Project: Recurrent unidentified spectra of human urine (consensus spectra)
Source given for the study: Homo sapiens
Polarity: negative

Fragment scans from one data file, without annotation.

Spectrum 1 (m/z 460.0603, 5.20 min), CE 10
96.959:999 460.059:221

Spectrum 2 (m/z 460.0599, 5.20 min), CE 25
96.959:999

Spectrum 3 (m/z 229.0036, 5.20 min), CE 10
201.008:22 229.003:999

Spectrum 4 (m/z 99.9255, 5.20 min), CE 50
79.957:55 81.953:999

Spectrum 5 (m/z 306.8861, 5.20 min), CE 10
168.889:139 216.930:90 262.895:999 263.898:55 270.829:44 306.885:513

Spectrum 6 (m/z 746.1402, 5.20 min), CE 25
96.958:999 113.022:44

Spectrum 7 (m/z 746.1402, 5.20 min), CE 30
96.958:999 182.026:43

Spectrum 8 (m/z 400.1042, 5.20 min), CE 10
96.960:999 400.103:176

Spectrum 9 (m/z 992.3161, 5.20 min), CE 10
96.959:999 992.313:431

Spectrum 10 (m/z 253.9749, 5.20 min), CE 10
79.957:21 209.984:101 253.974:999

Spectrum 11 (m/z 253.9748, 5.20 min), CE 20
79.957:842 102.986:41 151.027:113 184.005:43 209.984:999 253.974:878

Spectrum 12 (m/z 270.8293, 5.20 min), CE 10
96.960:5 180.912:14 224.902:5 270.829:999
